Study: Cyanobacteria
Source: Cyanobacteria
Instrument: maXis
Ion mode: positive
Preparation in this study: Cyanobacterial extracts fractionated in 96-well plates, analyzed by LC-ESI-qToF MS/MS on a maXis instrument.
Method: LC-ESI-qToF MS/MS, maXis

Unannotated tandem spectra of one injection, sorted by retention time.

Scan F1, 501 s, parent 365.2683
mz  Relative intensity
110.0322  71
149.0951  105
193.1221  82
222.1582  444
223.1631  91
226.9518  157
237.1432  115
249.1446  239
251.1605  137
263.1624  151
264.1705  83
275.1967  170
303.2298  215
304.2305  88
331.2619  138
332.2627  88
347.2538  178
365.2651  999

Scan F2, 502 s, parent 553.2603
mz  Relative intensity
146.0809  381
179.1017  440
191.1400  466
197.1011  373
213.0544  449
251.1656  381
266.1511  457
283.2701  364
288.1943  364
323.0600  449
324.1879  457
383.2658  381
419.1843  999
456.2798  449
480.2677  373
549.3402  381
551.2980  745
551.3491  940

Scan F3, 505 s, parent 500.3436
mz  Relative intensity
93.0734  214
174.0584  184
181.1213  207
193.0878  180
218.1255  308
219.1315  349
231.1448  184
243.1309  210
263.1588  195
273.1882  207
295.1913  191
306.6675  195
319.1087  195
358.1464  180
365.2648  999
409.8898  180
437.2451  199
500.3374  849

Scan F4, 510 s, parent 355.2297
mz  Relative intensity
107.0555  102
124.0045  75
149.1353  73
151.0421  72
165.0815  70
174.8552  78
187.0570  72
201.1213  76
249.1641  72
251.1789  80
261.2521  81
265.2240  75
281.1810  76
290.1898  73
295.2807  88
331.3558  81
348.2201  83
355.2274  999

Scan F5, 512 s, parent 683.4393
mz  Relative intensity
156.1340  61
203.0538  49
226.9522  79
243.0676  60
249.0479  52
321.2360  123
327.2240  48
347.2563  79
348.2586  55
349.2668  48
359.2577  48
399.2104  999
400.2104  210
400.3125  49
401.2038  210
572.2664  55
681.4645  130
683.4313  162

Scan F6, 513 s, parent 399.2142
mz  Relative intensity
156.1379  6
157.1343  5
219.0968  11
321.2373  18
322.2417  5
397.2650  7
399.2111  999

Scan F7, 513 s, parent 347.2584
mz  Relative intensity
105.0672  14
114.0654  15
121.0960  16
135.1162  16
143.0849  16
149.0963  17
151.1056  15
163.1105  17
163.1487  15
189.1177  15
190.1729  17
209.1539  16
247.2034  40
303.2307  55
304.2306  17
345.1550  24
345.2381  122
347.2544  999

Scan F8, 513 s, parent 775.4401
mz  Relative intensity
399.2100  999
400.2132  147
401.2051  178

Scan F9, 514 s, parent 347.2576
mz  Relative intensity
115.0560  20
173.0962  24
175.1579  23
185.1237  23
201.1014  20
211.0263  19
213.1364  23
221.1415  25
247.2085  54
263.8610  22
293.6923  20
303.2282  83
304.2354  20
307.2432  29
315.1995  27
315.2454  21
345.2374  132
347.2546  999

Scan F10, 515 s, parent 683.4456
mz  Relative intensity
156.1359  98
307.2227  75
347.2702  68
399.2097  999
399.2907  41
400.2112  316
401.2105  146
402.2089  55
681.4724  68

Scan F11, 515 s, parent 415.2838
mz  Relative intensity
245.1505  89
246.1584  78
285.1811  116
286.1905  387
297.1833  69
301.1761  105
303.1909  118
304.1956  80
315.1933  118
327.1912  999
328.1909  218
347.2532  177
367.1558  70
369.2426  77
397.2706  284
398.2718  85
413.2598  95
415.2798  793

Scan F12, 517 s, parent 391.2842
mz  Relative intensity
91.0528  899
149.0935  649
162.9653  683
164.0877  866
192.1732  699
193.1179  649
202.1324  716
215.0112  816
219.0974  683
220.0957  699
247.1661  783
251.0519  932
272.1689  666
295.2456  999
307.2132  915
320.8492  683
347.2651  733
389.3081  766

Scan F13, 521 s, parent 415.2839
mz  Relative intensity
125.0928  110
143.0874  105
147.1127  100
166.0943  103
246.1557  999
263.1559  223
275.1577  230
277.1751  124
278.1513  119
289.1800  114
305.2058  107
307.2220  152
347.2551  275
348.2576  168
397.2700  343
398.2694  123
413.2650  179
415.2795  517

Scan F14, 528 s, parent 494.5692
mz  Relative intensity
150.0597  45
173.1243  38
183.0653  50
193.0790  38
219.2134  41
226.9487  50
239.0848  48
242.2788  78
249.1441  44
267.1614  38
270.2809  41
285.2359  41
464.3195  43
469.1138  39
475.4331  42
477.3315  56
492.4162  41
494.5620  999

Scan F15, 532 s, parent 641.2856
mz  Relative intensity
111.0814  181
119.0859  191
137.1084  209
158.9582  184
189.0902  195
203.1102  167
217.1209  202
221.1189  258
226.9458  191
237.1137  174
306.9045  184
307.2201  999
308.2274  233
322.1415  174
335.1083  184
437.1815  188
638.3825  212
639.4070  992

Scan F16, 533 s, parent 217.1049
mz  Relative intensity
104.9897  55
109.1039  54
119.0504  54
125.0639  55
136.9758  54
163.9811  50
169.1259  50
193.1157  50
195.0678  127
198.9902  55
199.0267  67
199.1334  58
215.0970  70
215.1268  103
217.1039  999

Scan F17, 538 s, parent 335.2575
mz  Relative intensity
57.0558  71
131.9674  57
173.1274  69
191.1758  56
252.1982  53
277.1002  57
283.9070  66
309.1995  65
332.3122  66
333.1944  60
333.2696  65
333.3273  71
335.2551  999

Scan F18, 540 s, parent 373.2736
mz  Relative intensity
118.9569  65
123.0796  50
131.0910  66
133.1041  55
148.0652  61
171.1196  68
189.1259  55
190.1647  53
202.0763  49
255.2388  85
305.2543  54
307.2207  197
315.2627  69
323.2860  64
327.2021  68
327.2297  134
340.2014  50
373.2682  999

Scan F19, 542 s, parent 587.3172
mz  Relative intensity
184.8961  61
195.7853  57
199.1836  53
252.0722  58
299.1471  75
307.2237  330
319.1263  66
339.1331  999
340.1393  355
341.1410  87
377.1718  57
392.3079  54
413.1830  90
424.2014  55
428.2151  126
429.2124  130
530.2891  54
587.3162  122

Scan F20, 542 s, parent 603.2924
mz  Relative intensity
151.1445  81
164.9610  76
167.0458  99
225.0457  69
231.0841  94
254.2030  67
263.0884  67
307.2214  109
319.2198  100
355.1065  999
356.1116  292
357.0983  76
375.2504  81
444.1795  160
445.1865  187
467.8053  67
529.2629  90
603.2907  121

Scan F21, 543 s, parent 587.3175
mz  Relative intensity
151.0696  74
307.2225  120
339.1343  999
340.1365  388
413.1830  41
424.1973  43
428.2086  337
429.2107  164
587.3138  65

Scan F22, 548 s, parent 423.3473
mz  Relative intensity
133.1018  106
145.1062  141
185.1346  95
195.1567  80
220.9298  84
224.0768  122
235.1334  119
240.1085  95
249.1420  77
249.1860  86
251.1913  102
288.9179  91
329.1853  104
369.2375  82
380.2955  82
420.2627  93
421.2965  95
423.3441  999

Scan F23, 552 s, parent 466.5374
mz  Relative intensity
145.1084  28
153.0716  20
156.0955  18
177.0931  25
242.2805  48
301.1680  18
305.2089  20
327.2162  23
384.1903  19
395.9196  19
409.2051  19
418.3712  18
428.3594  20
445.3712  49
446.3647  27
463.7898  23
464.3065  33
466.5335  999

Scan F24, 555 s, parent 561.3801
mz  Relative intensity
173.1011  110
241.1423  125
264.0253  105
273.1776  169
275.1648  106
288.9140  103
307.2198  115
315.1894  606
316.1968  279
343.2213  354
344.2250  189
345.2404  132
357.2389  133
515.3696  999
515.4569  106
516.3704  360
559.3987  135
561.3757  204

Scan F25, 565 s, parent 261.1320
mz  Relative intensity
123.1221  59
131.0840  62
133.0947  64
137.8948  63
161.1310  52
233.1460  62
243.2330  79
258.2777  57
259.1164  52
259.1575  53
259.2828  120
261.1295  999

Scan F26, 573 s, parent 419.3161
mz  Relative intensity
110.0312  141
149.0175  120
149.1087  90
171.1433  96
216.9250  95
248.1722  113
263.1564  93
266.1800  95
276.2090  159
277.1742  199
282.8960  90
357.2792  111
400.3249  212
401.3016  129
416.7332  100
417.1562  154
417.3046  124
419.3118  999

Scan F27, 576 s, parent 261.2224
mz  Relative intensity
107.0821  218
119.0803  151
121.0981  178
123.0817  143
132.0864  210
136.9849  194
159.1113  174
161.0630  186
191.1402  170
197.1133  218
219.1728  159
243.2094  630
244.2120  147
258.2811  151
259.0824  246
259.1152  159
259.2814  432
261.2186  999

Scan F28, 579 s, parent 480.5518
mz  Relative intensity
140.1385  97
185.0208  95
199.0322  104
211.1650  124
223.1421  91
225.2192  99
228.2641  102
254.2879  148
258.2813  88
308.2346  106
343.2643  99
346.9321  122
437.4909  97
440.3305  88
441.2961  91
458.3320  102
464.5141  88
480.5500  999

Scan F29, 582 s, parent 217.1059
mz  Relative intensity
116.0568  87
171.1215  139
189.1006  103
215.0897  81
215.1234  51
217.1024  999

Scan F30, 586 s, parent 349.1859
mz  Relative intensity
121.0940  55
218.1079  49
218.1637  64
227.1982  49
235.1629  53
235.8624  55
238.9105  52
241.2451  65
257.9012  64
264.1652  52
277.2236  48
305.2408  52
319.0241  54
347.0698  60
347.1323  127
347.1823  99
347.2783  73
349.1823  999

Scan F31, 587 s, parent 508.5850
mz  Relative intensity
171.1123  97
193.8609  81
226.9546  110
227.2016  90
235.1389  79
258.3173  85
260.1182  91
268.2932  86
282.3254  81
291.1914  93
306.8932  97
327.2102  79
401.7800  90
434.2138  83
451.7103  79
506.5331  102
506.5744  140
508.5794  999

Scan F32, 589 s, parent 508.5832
mz  Relative intensity
166.0829  83
188.1037  72
194.1238  76
197.1024  73
203.1019  75
250.1074  73
271.3101  75
301.7973  84
308.2349  72
322.2505  80
381.2121  89
445.3779  73
449.7896  114
477.2987  75
477.3683  89
505.2247  80
505.3076  75
508.5804  999

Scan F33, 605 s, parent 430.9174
mz  Relative intensity
158.9639  245
201.1159  96
226.9506  999
227.2163  91
227.9448  87
293.9862  93
307.2158  89
309.2740  98
347.9122  94
361.2654  96
362.9260  164
391.3149  291
392.3205  96
415.2532  110
427.2851  142
428.2310  198
428.2883  187
429.3138  206

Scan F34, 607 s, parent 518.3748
mz  Relative intensity
147.1175  86
198.8667  86
203.0140  83
246.1634  84
249.0674  100
305.1293  356
306.1292  172
360.2593  81
361.1895  813
362.1947  230
366.3710  92
417.2571  216
418.2552  105
473.3159  999
473.8784  84
474.3184  475
515.5377  129
515.7927  84

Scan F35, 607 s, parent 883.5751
mz  Relative intensity
410.4705  43
413.2646  250
414.2686  78
494.5660  179
495.2998  999
495.5688  69
496.3016  297
497.3017  45

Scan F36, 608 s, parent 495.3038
mz  Relative intensity
94.0339  9
108.0807  9
158.9621  10
164.8971  9
171.0985  9
226.9508  58
226.9816  10
242.2864  9
284.2894  9
289.1627  11
305.1252  9
367.1669  10
414.2711  13
463.7889  9
485.9374  9
492.5471  21
493.5425  9
495.2984  999

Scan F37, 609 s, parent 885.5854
mz  Relative intensity
226.9473  87
238.1906  82
252.8742  107
275.0037  83
317.1030  82
410.4695  150
413.2627  423
453.3739  80
465.2518  83
492.5466  94
494.5615  999
495.2980  963
495.5649  360
496.3010  341
496.5678  121
497.3020  121
883.5635  228
885.5734  186

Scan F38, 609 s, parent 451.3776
mz  Relative intensity
102.0915  41
127.0346  49
167.0690  47
175.0155  42
223.1151  47
224.1211  55
278.2910  44
301.1402  77
323.2212  41
354.1536  42
393.2113  52
413.2644  999
414.2686  222
420.2621  46
449.1920  41
449.3051  45
449.6676  46
451.3738  981

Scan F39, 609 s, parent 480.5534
mz  Relative intensity
173.1353  44
185.0287  43
209.0443  39
243.2177  44
256.2953  40
282.3111  43
301.1541  42
344.2973  50
379.1353  42
390.1782  39
413.2649  129
414.2641  77
437.3573  40
441.2967  56
467.3879  49
478.2909  38
478.7688  37
480.5481  999

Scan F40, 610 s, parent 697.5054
mz  Relative intensity
150.0650  96
158.0561  91
169.0118  89
175.0523  85
184.8934  85
259.1679  100
275.1985  85
288.9395  115
301.1364  159
307.2233  999
308.2252  298
316.2052  91
413.2634  330
493.8450  85
694.6300  85
695.3541  87
695.4854  117
695.6166  89

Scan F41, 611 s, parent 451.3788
mz  Relative intensity
117.0694  52
127.1514  49
211.0638  41
233.1525  42
257.2620  36
335.9836  39
339.1577  42
345.1735  38
347.2548  46
357.2771  45
367.1565  36
406.3438  44
412.0892  60
413.2674  173
431.2604  41
449.2951  48
449.3558  39
451.3765  999

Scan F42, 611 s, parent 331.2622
mz  Relative intensity
117.0672  54
201.1663  53
216.8777  58
218.8666  49
226.9430  51
261.1425  49
265.9601  54
329.0624  60
329.1610  105
329.2072  54
331.2589  999

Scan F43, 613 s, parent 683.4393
mz  Relative intensity
177.0884  111
183.0764  102
183.0953  111
199.1161  116
226.9448  153
243.1183  102
246.0785  109
307.3124  127
349.1930  102
400.3035  111
416.2809  104
499.3312  109
613.3279  160
613.3697  123
614.3558  111
660.8336  109
681.4128  146
683.4336  999

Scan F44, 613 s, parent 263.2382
mz  Relative intensity
105.0669  65
109.1015  65
119.0838  91
121.1001  76
123.1169  156
149.1373  91
163.1500  208
165.0554  71
165.1602  118
171.0645  65
175.1514  64
215.8145  87
219.2107  89
225.2455  64
239.8458  65
242.8667  64
245.2250  161
261.1281  999

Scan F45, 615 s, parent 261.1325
mz  Relative intensity
133.0992  73
159.0889  82
259.0868  141
259.1113  136
259.1615  48
259.2872  89
261.1295  999

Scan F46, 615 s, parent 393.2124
mz  Relative intensity
121.0982  60
140.0985  74
149.0222  178
158.9662  128
275.1923  67
278.9791  64
279.1188  73
284.1222  76
350.1912  71
367.6788  88
377.2895  60
391.1897  54
391.2347  112
391.3085  74
393.2101  999

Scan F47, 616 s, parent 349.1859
mz  Relative intensity
160.1430  30
179.1400  25
187.1120  23
194.9711  30
241.2796  24
249.1931  24
273.2157  27
274.1871  21
277.2109  22
281.0483  29
283.2381  29
301.2142  25
307.2233  23
324.9426  22
347.0669  25
347.1311  57
347.2574  74
349.1848  999

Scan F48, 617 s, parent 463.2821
mz  Relative intensity
123.1353  350
155.1056  350
210.9981  403
214.2543  328
216.9225  447
235.1207  313
248.1165  358
257.1161  298
263.1349  380
295.1789  380
390.2232  336
393.2095  999
394.2162  343
400.7078  343
421.9632  313
443.3444  313
461.3250  462
461.4777  306

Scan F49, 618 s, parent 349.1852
mz  Relative intensity
106.0838  31
149.1234  40
158.9612  42
177.1341  39
247.1015  30
249.1864  39
263.1991  33
280.9945  29
299.2032  39
307.2194  39
309.0536  33
315.2743  39
322.9111  33
324.0709  30
332.1973  38
347.1685  52
347.2564  147
349.1836  999

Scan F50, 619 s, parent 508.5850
mz  Relative intensity
129.9927  24
166.0853  22
183.1171  26
213.0259  22
223.0708  24
228.1108  25
254.1462  25
270.3090  28
374.8770  30
375.0350  22
402.6650  20
437.2549  20
438.2350  36
461.3581  20
505.3424  36
506.2879  32
506.5355  68
508.5799  999

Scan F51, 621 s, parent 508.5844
mz  Relative intensity
158.9605  23
177.1201  25
223.0168  20
226.9475  82
237.1072  34
254.9935  25
257.3030  29
262.9139  20
275.1982  20
370.6761  20
395.1155  26
414.7758  24
462.9232  20
499.8559  23
505.3396  38
506.5247  50
506.8083  22
508.5792  999

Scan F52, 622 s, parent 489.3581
mz  Relative intensity
146.1022  279
148.9694  297
151.0047  309
156.1323  291
179.1093  339
188.0947  285
216.9178  394
282.8932  285
307.2245  448
314.2095  309
453.2906  309
469.2042  303
470.3603  388
481.3141  303
486.2859  327
487.2505  279
487.3246  999
487.4989  708

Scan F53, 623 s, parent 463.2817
mz  Relative intensity
162.0947  182
163.9829  186
219.0901  182
221.1478  182
226.9514  201
242.2804  177
243.2822  225
254.2213  239
267.1418  196
325.0514  196
343.0123  210
363.2938  182
393.2067  205
448.4896  191
461.1469  220
461.1810  210
461.2964  234
463.2831  999

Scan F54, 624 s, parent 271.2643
mz  Relative intensity
46.9653  687
103.0771  454
132.1090  454
134.9994  597
136.9544  480
145.1153  532
163.1457  467
181.1477  480
193.1206  467
207.1662  999
269.2027  999

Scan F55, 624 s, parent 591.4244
mz  Relative intensity
157.0989  338
205.0746  361
237.0581  330
257.2038  330
265.9584  338
269.8588  384
276.1653  384
286.3061  330
307.2205  876
315.1914  415
433.3269  330
456.8370  507
525.2798  461
545.4124  346
547.3123  400
558.8268  423
589.4322  484
591.4250  999

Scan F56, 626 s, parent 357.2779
mz  Relative intensity
125.1572  93
131.0203  83
150.0845  85
189.1613  68
201.9658  85
207.1637  85
266.9832  97
269.1013  83
283.1765  99
290.9186  89
314.1848  91
315.1708  59
316.1928  72
317.1880  76
338.3478  66
355.2433  152
355.2869  197
357.2744  999

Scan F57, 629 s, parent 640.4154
mz  Relative intensity
133.0860  282
155.0641  236
173.1306  222
185.1540  231
191.1491  227
243.8429  231
255.2840  259
300.9975  268
316.1904  287
333.9482  245
368.7490  236
463.3194  231
504.3224  236
515.3734  264
569.3211  333
572.2767  231
637.4557  352
640.4137  999

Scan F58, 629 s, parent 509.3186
mz  Relative intensity
147.0860  14
171.0623  11
207.1067  12
254.1589  12
256.2938  33
299.7709  14
372.8796  11
441.2957  22
442.2998  16
445.3315  11
451.7936  13
482.2465  15
492.5460  24
506.5811  25
506.8125  12
507.3252  124
507.8064  33
509.3169  999

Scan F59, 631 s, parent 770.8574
mz  Relative intensity
129.9856  157
158.9638  402
226.9497  999
235.1316  129
245.1270  135
267.0415  129
327.1856  146
333.2451  138
362.9220  234
404.0993  132
427.2349  204
430.9114  132
498.9018  308
499.3977  140
566.8846  267
634.8771  294
695.4689  143
702.8750  143

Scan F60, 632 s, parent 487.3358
mz  Relative intensity
145.9558  52
200.9531  65
216.9203  79
226.9492  205
235.1334  61
265.9587  48
280.8945  53
352.7977  128
352.8974  97
372.9019  49
395.2239  48
407.3197  86
421.3188  47
431.2690  56
484.5381  116
485.2872  999
485.3415  101
485.7889  726

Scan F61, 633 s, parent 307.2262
mz  Relative intensity
305.1562  264
307.2238  999

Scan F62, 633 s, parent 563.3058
mz  Relative intensity
158.9637  207
226.9495  521
252.9193  111
362.9252  387
367.1973  132
430.9181  207
435.2520  195
436.2630  168
447.2207  138
524.3220  166
534.2747  116
535.2816  158
536.2717  115
548.2865  156
560.3687  120
561.2531  148
561.4007  170
563.2993  999

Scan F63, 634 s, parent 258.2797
mz  Relative intensity
111.8694  207
134.1023  298
173.1116  207
187.0592  197
195.1619  260
256.2627  181
256.3063  229
258.2778  999

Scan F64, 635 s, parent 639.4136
mz  Relative intensity
159.9657  81
215.0578  81
226.9504  139
255.1777  74
305.2777  78
308.9331  69
346.2161  72
362.9199  103
367.0748  72
417.2311  81
514.2686  74
569.3181  150
601.4859  81
618.4691  72
636.4632  83
637.3712  105
637.4285  90
639.4060  999

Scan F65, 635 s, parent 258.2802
mz  Relative intensity
109.0849  128
132.0061  131
147.1049  141
189.1582  141
211.9837  170
222.1466  121
258.2767  999

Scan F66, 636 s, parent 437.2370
mz  Relative intensity
91.0584  110
136.1055  118
160.0916  107
160.9869  118
177.1120  120
182.0462  139
184.8919  142
242.1847  115
250.8910  112
254.8789  125
267.1584  118
307.2492  112
339.1421  107
373.0515  110
406.2102  128
434.2113  120
434.4643  115
437.2338  999

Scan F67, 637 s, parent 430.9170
mz  Relative intensity
129.9857  50
158.9622  160
226.9508  999
228.9561  46
258.1820  41
428.7369  52
429.1686  71
429.2393  45
429.3191  127

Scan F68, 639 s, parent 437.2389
mz  Relative intensity
141.0494  133
166.8634  97
184.8853  169
187.0105  114
226.9459  106
242.2813  97
301.1766  99
303.0811  99
303.1193  143
320.8583  94
321.8752  119
338.7581  104
369.0001  128
418.4038  97
432.8364  126
434.2831  126
435.2696  140
437.2361  999

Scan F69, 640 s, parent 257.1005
mz  Relative intensity
105.0732  126
133.0902  90
181.0731  92
184.9287  83
215.8910  83
217.8871  98
240.1577  113
255.1859  94
257.0976  999

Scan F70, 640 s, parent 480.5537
mz  Relative intensity
149.0891  42
254.1430  29
256.2606  21
256.2960  23
282.1629  26
315.1472  57
339.2384  22
410.4787  22
441.2966  402
441.3795  27
442.3000  118
464.5009  21
477.4811  28
477.6595  23
478.2968  25
478.4239  22
478.5211  25
480.5499  999

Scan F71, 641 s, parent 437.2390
mz  Relative intensity
181.7837  68
184.8860  185
207.0981  89
224.2317  80
234.8941  85
252.8718  103
294.3168  84
302.1638  71
320.8607  84
321.8592  78
371.1583  107
416.4766  75
424.7875  98
434.3163  103
435.2085  92
435.2941  87
435.4826  69
437.2360  999

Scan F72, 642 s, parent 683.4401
mz  Relative intensity
190.9035  84
226.9547  120
261.1453  82
287.1356  67
338.1976  67
343.1643  70
361.1961  84
392.1975  76
419.3036  76
441.3041  68
487.3644  68
550.7688  68
555.4731  76
636.6987  70
643.4260  70
680.5439  76
681.4595  101
683.4322  999

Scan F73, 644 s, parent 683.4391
mz  Relative intensity
158.9776  597
171.0692  652
226.9462  916
240.1843  597
245.0671  666
294.9405  999
316.1526  639
339.1850  597
399.2077  666
480.8421  611
547.4182  860
612.0252  694
613.3314  722
614.3448  958
614.5439  611
623.4274  639
680.9374  624
681.4722  902

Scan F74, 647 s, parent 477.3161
mz  Relative intensity
158.9612  615
197.0020  630
202.9859  615
207.1047  676
228.2684  676
242.2783  692
295.9449  692
315.1646  645
340.1818  707
411.2500  661
433.2765  615
441.2674  784
448.7156  799
474.3340  707
474.4641  676
475.2922  661
475.3809  676
477.3190  999
